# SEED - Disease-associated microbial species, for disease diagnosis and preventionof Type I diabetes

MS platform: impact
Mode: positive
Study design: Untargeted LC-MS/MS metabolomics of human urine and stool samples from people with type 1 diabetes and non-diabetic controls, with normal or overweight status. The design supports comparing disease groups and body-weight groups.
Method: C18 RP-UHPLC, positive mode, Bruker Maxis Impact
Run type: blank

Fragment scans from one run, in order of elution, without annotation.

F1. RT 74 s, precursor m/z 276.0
171.0/228;198.9/756;216.9/1186;230.9/244;235.0/10000
235.9/1256;236.9/583;253.0/3181;254.0/361;255.0/216

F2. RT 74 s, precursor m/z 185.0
114.0/1179;134.0/5156;139.0/2435;143.0/8281;144.0/1458
157.0/3828;159.0/1339;173.0/1208;175.0/10000;185.0/1967

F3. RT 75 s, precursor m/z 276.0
198.9/603;216.9/1024;235.0/10000;236.0/1012;237.0/858
242.9/152;248.9/142;253.0/3774;254.0/307;255.0/224

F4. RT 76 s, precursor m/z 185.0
85.0/1493;114.0/1727;125.0/1357;134.0/4097;139.0/1962
143.0/7158;157.0/3904;159.0/1092;175.0/10000;185.0/2214

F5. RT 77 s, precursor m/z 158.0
79.0/1538;97.0/2935;104.0/969;107.0/2015;125.0/2622
134.0/4773;143.0/10000;143.5/1225;144.0/1439;153.0/1324

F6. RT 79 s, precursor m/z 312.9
105.0/3374;149.1/10000;150.1/703;276.9/931;290.9/1225
294.9/4180;295.9/854;299.9/822;308.9/795;312.9/4116

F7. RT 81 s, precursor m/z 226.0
121.0/584;139.0/1116;157.0/2432;167.0/865;175.0/10000
176.0/580;185.0/9175;193.0/707;200.9/901;203.0/882

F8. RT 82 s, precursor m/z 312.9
105.0/4087;149.1/10000;174.9/1057;260.9/792;276.9/1310
290.9/1083;294.9/2086;295.9/723;296.9/798;312.9/2808

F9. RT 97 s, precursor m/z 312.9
105.0/3423;149.1/10000;210.9/630;269.9/1144;276.9/866
290.9/583;294.9/3533;297.9/640;299.9/892;312.9/2247

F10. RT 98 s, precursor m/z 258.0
198.9/1169;212.9/821;216.9/1345;230.9/790;235.0/10000
235.9/952;236.9/1240;248.9/763;253.0/4277;254.0/896

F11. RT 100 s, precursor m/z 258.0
198.9/682;212.9/500;216.9/1829;230.9/534;235.0/10000
236.0/486;237.0/833;248.9/892;253.0/4270;255.0/514

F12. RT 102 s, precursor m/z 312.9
105.0/3433;149.1/10000;150.1/984;174.9/804;269.9/642
276.9/1134;294.9/5010;296.9/1105;299.9/781;312.9/4387
